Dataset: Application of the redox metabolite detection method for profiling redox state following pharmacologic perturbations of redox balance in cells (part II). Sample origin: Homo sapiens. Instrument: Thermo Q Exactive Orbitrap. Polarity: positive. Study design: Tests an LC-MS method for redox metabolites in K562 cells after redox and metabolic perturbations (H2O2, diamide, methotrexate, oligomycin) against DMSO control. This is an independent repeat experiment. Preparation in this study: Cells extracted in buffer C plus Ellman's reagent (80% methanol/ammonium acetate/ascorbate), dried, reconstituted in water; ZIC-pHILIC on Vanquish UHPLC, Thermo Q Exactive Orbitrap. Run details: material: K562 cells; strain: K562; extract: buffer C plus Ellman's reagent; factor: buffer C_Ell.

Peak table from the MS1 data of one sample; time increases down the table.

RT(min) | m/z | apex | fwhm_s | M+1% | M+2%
4.98 | 247.092 | 1.2e5 | 9 | - | -
4.98 | 241.106 | 9.7e4 | 11 | - | -
4.98 | 204.087 | 8.6e4 | 13 | - | -
4.98 | 810.597 | 8.4e4 | 11 | - | -
4.98 | 159.076 | 6.0e4 | 9 | - | -
5.01 | 144.065 | 4.9e5 | 19 | - | -
5.01 | 351.010 | 2.4e5 | 28 | - | -
5.01 | 139.098 | 2.0e5 | 17 | - | -
5.01 | 90.546 | 1.8e5 | 38 | - | -
5.01 | 381.111 | 1.7e5 | 23 | - | -
5.01 | 325.142 | 9.6e4 | 23 | - | -
5.01 | 707.539 | 9.4e4 | 38 | - | -
5.01 | 557.009 | 8.4e4 | 13 | - | -
5.01 | 190.071 | 6.6e4 | 9 | - | -
5.05 | 440.184 | 2.3e5 | 21 | - | -
5.05 | 414.028 | 2.3e5 | 9 | - | -
5.05 | 302.123 | 1.6e5 | 17 | - | -
5.05 | 161.038 | 1.3e5 | 23 | - | -
5.05 | 156.065 | 1.1e5 | 21 | - | -
5.05 | 460.268 | 9.7e4 | 9 | - | -
5.05 | 477.151 | 8.8e4 | 28 | - | -
5.09 | 436.931 | 4.1e5 | 38 | - | -
5.09 | 148.060 | 2.7e5 | 26 | - | -
5.09 | 382.033 | 2.3e5 | 21 | - | -
5.09 | 218.102 | 2.1e5 | 19 | - | -
5.09 | 448.362 | 1.7e5 | 32 | - | -
5.09 | 496.938 | 1.5e5 | 21 | - | -
5.09 | 418.937 | 1.4e5 | 11 | - | -
5.09 | 198.128 | 1.2e5 | 43 | - | -
5.09 | 263.160 | 1.1e5 | 21 | - | -
5.09 | 182.048 | 1.1e5 | 26 | - | -
5.09 | 383.399 | 8.9e4 | 19 | - | -
5.09 | 156.077 | 8.5e4 | 11 | - | -
5.09 | 544.032 | 7.1e4 | 9 | - | -
5.09 | 334.113 | 6.8e4 | 9 | - | -
5.09 | 144.138 | 6.5e4 | 17 | - | -
5.09 | 283.174 | 6.4e4 | 15 | - | -
5.12 | 201.087 | 3.8e5 | 19 | - | -
5.12 | 291.126 | 1.1e5 | 43 | - | -
5.12 | 312.227 | 9.0e4 | 13 | - | -
5.12 | 137.065 | 6.1e4 | 15 | - | -
5.16 | 285.199 | 1.3e5 | 28 | - | -
5.16 | 192.050 | 1.3e5 | 36 | - | -
5.16 | 426.169 | 1.1e5 | 19 | - | -
5.19 | 178.086 | 4.4e5 | 17 | - | -
5.19 | 139.123 | 2.2e5 | 34 | - | -
5.19 | 242.113 | 1.5e5 | 26 | - | -
5.19 | 132.065 | 9.9e4 | 15 | - | -
5.19 | 203.183 | 8.5e4 | 26 | - | -
5.19 | 217.154 | 8.1e4 | 15 | - | -
5.19 | 176.092 | 8.0e4 | 17 | - | -
5.19 | 436.341 | 7.8e4 | 15 | - | -
5.19 | 265.179 | 7.7e4 | 17 | - | -
5.19 | 250.128 | 7.5e4 | 9 | - | -
5.19 | 206.066 | 6.7e4 | 13 | - | -
5.19 | 415.211 | 6.6e4 | 17 | - | -
5.19 | 434.334 | 4.8e4 | 11 | - | -
5.23 | 301.048 | 8.0e5 | 32 | 14 | -
5.23 | 262.164 | 5.9e5 | 26 | 15 | -
5.23 | 427.073 | 3.5e5 | 23 | 17 | -
5.23 | 123.092 | 1.4e5 | 49 | - | -
5.23 | 464.373 | 1.3e5 | 26 | - | -
5.23 | 340.267 | 1.1e5 | 26 | - | -
5.23 | 89.071 | 1.1e5 | 17 | - | -
5.23 | 160.060 | 1.1e5 | 19 | - | -
5.23 | 567.084 | 9.8e4 | 17 | - | -
5.23 | 147.092 | 8.5e4 | 26 | - | -
5.23 | 365.206 | 7.3e4 | 13 | - | -
5.23 | 141.138 | 6.7e4 | 9 | - | -
5.23 | 482.404 | 6.5e4 | 15 | - | -
5.26 | 148.097 | 4.0e5 | 15 | - | -
5.26 | 137.046 | 2.4e5 | 17 | - | -
5.26 | 298.114 | 2.1e5 | 19 | - | -
5.26 | 122.096 | 1.9e5 | 60 | - | -
5.26 | 74.097 | 1.2e5 | 15 | - | -
5.26 | 560.469 | 1.1e5 | 21 | - | -
5.26 | 235.169 | 8.7e4 | 17 | - | -
5.26 | 460.269 | 7.7e4 | 15 | - | -
5.26 | 350.326 | 5.3e4 | 9 | - | -
5.30 | 202.180 | 6.8e5 | 291 | - | -
5.30 | 271.038 | 4.4e5 | 30 | - | -
5.30 | 154.086 | 1.4e5 | 30 | - | -
5.30 | 323.030 | 1.3e5 | 21 | - | -
5.30 | 184.181 | 1.3e5 | 131 | - | -
5.30 | 120.044 | 1.3e5 | 17 | - | -
5.30 | 217.097 | 1.2e5 | 15 | - | -
5.30 | 234.185 | 1.1e5 | 28 | - | -
5.30 | 469.436 | 1.1e5 | 17 | - | -
5.30 | 183.113 | 8.4e4 | 13 | - | -
5.30 | 102.091 | 5.8e4 | 9 | - | -
5.33 | 132.107 | 1.0e6 | 15 | - | -
5.33 | 782.960 | 4.1e5 | 23 | 35 | -
5.33 | 249.184 | 4.0e5 | 231 | - | -
5.33 | 136.076 | 3.3e5 | 17 | - | -
5.33 | 852.887 | 3.3e5 | 23 | 33 | -
5.33 | 146.060 | 2.7e5 | 15 | - | -
5.33 | 187.108 | 2.5e5 | 17 | - | -
5.33 | 236.149 | 2.3e5 | 21 | - | -
5.33 | 560.045 | 2.0e5 | 15 | - | -
5.33 | 86.118 | 1.3e5 | 13 | - | -
5.33 | 330.059 | 1.3e5 | 19 | - | -
5.33 | 273.157 | 1.2e5 | 9 | - | -
5.33 | 163.086 | 1.2e5 | 11 | - | -
5.33 | 172.152 | 1.1e5 | 62 | - | -
5.33 | 142.086 | 1.1e5 | 23 | - | -
5.33 | 174.055 | 1.1e5 | 13 | - | -
5.33 | 512.206 | 9.8e4 | 15 | - | -
5.33 | 126.055 | 8.4e4 | 17 | - | -
5.33 | 526.222 | 7.3e4 | 13 | - | -
5.33 | 72.044 | 6.5e4 | 9 | - | -
5.37 | 136.062 | 1.0e6 | 90 | - | -
5.37 | 630.048 | 9.7e5 | 34 | 26 | -
5.37 | 746.604 | 6.1e5 | 49 | - | -
5.37 | 111.055 | 5.5e5 | 15 | - | -
5.37 | 804.942 | 5.5e5 | 21 | - | -
5.37 | 258.108 | 4.5e5 | 17 | - | -
5.37 | 129.066 | 4.2e5 | 15 | - | -
5.37 | 144.982 | 4.0e5 | 94 | - | -
5.37 | 132.061 | 3.9e5 | 11 | - | -
5.37 | 126.066 | 3.4e5 | 15 | - | -
5.37 | 228.195 | 3.1e5 | 144 | - | -
5.37 | 138.102 | 3.0e5 | 73 | - | -
5.37 | 231.074 | 2.8e5 | 13 | - | -
5.37 | 177.127 | 2.8e5 | 216 | - | -
5.37 | 186.076 | 2.7e5 | 21 | - | -
5.37 | 386.989 | 2.6e5 | 23 | - | -
5.37 | 313.143 | 2.2e5 | 118 | - | -
5.37 | 114.055 | 1.9e5 | 38 | - | -
5.37 | 391.283 | 1.8e5 | 77 | - | -
5.37 | 339.344 | 1.8e5 | 64 | - | -
5.37 | 532.384 | 1.7e5 | 41 | - | -
5.37 | 237.196 | 1.7e5 | 92 | - | -
5.37 | 83.060 | 1.7e5 | 55 | - | -
5.37 | 219.174 | 1.6e5 | 134 | - | -
5.37 | 157.133 | 1.6e5 | 58 | - | -
5.37 | 509.217 | 1.5e5 | 23 | - | -
5.37 | 444.270 | 1.4e5 | 13 | - | -
5.37 | 178.122 | 1.3e5 | 38 | - | -
5.37 | 806.939 | 1.3e5 | 15 | - | -
5.37 | 174.112 | 1.3e5 | 13 | - | -
5.37 | 166.053 | 1.3e5 | 13 | - | -
5.37 | 784.583 | 1.2e5 | 36 | - | -
5.37 | 228.123 | 1.1e5 | 32 | - | -
5.37 | 195.101 | 1.1e5 | 45 | - | -
5.37 | 150.112 | 1.1e5 | 19 | - | -
5.37 | 399.249 | 1.1e5 | 23 | - | -
5.37 | 814.685 | 1.0e5 | 32 | - | -
5.37 | 358.233 | 1.0e5 | 21 | - | -
5.37 | 532.439 | 8.6e4 | 34 | - | -
5.37 | 748.613 | 8.2e4 | 26 | - | -
5.37 | 166.107 | 7.9e4 | 11 | - | -
5.37 | 163.075 | 7.6e4 | 21 | - | -
5.37 | 415.211 | 6.8e4 | 9 | - | -
5.41 | 221.092 | 8.8e5 | 15 | - | -
5.41 | 133.099 | 6.7e5 | 17 | - | -
5.41 | 92.110 | 6.6e5 | 15 | - | -
5.41 | 132.109 | 6.2e5 | 9 | - | -
5.41 | 203.103 | 5.5e5 | 26 | - | -
5.41 | 762.590 | 5.3e5 | 51 | - | -
5.41 | 227.139 | 3.4e5 | 51 | - | -
5.41 | 226.180 | 3.2e5 | 140 | - | -
5.41 | 356.279 | 2.8e5 | 226 | - | -
5.41 | 194.117 | 2.4e5 | 129 | - | -
5.41 | 86.100 | 2.3e5 | 11 | - | -
5.41 | 554.335 | 2.2e5 | 13 | - | -
5.41 | 243.170 | 2.1e5 | 15 | - | -
5.41 | 87.093 | 2.1e5 | 15 | - | -
5.41 | 228.232 | 1.9e5 | 226 | - | -
5.41 | 138.116 | 1.8e5 | 11 | - | -
5.41 | 158.165 | 1.7e5 | 39 | - | -
5.41 | 208.064 | 1.5e5 | 21 | - | -
5.41 | 132.115 | 1.5e5 | 9 | - | -
5.41 | 86.075 | 1.4e5 | 9 | - | -
5.41 | 191.164 | 1.4e5 | 140 | - | -
5.41 | 227.175 | 1.4e5 | 49 | - | -
5.41 | 227.102 | 1.3e5 | 49 | - | -
5.41 | 537.166 | 1.3e5 | 19 | - | -
5.41 | 188.092 | 1.3e5 | 30 | - | -
5.41 | 132.090 | 1.3e5 | 9 | - | -
5.41 | 201.123 | 1.3e5 | 30 | - | -
5.41 | 772.968 | 1.2e5 | 9 | - | -
5.41 | 158.096 | 1.2e5 | 36 | - | -
5.41 | 131.895 | 1.2e5 | 15 | - | -
5.41 | 191.111 | 1.2e5 | 11 | - | -
5.41 | 246.144 | 1.1e5 | 26 | - | -
5.41 | 236.073 | 9.8e4 | 9 | - | -
5.41 | 214.099 | 9.5e4 | 26 | - | -
5.41 | 820.915 | 8.1e4 | 13 | - | -
5.41 | 86.103 | 5.9e4 | 9 | - | -
5.41 | 141.139 | 5.9e4 | 9 | - | -
5.44 | 134.106 | 7.0e5 | 15 | - | -
5.44 | 245.149 | 4.4e5 | 21 | - | -
5.44 | 86.099 | 4.3e5 | 11 | - | -
5.44 | 132.142 | 3.5e5 | 15 | - | -
5.44 | 239.148 | 2.4e5 | 170 | - | -
5.44 | 808.582 | 2.0e5 | 15 | - | -
5.44 | 805.944 | 1.9e5 | 17 | - | -
5.44 | 132.085 | 1.8e5 | 11 | - | -
5.44 | 132.118 | 1.7e5 | 13 | - | -
5.44 | 790.621 | 1.5e5 | 43 | - | -
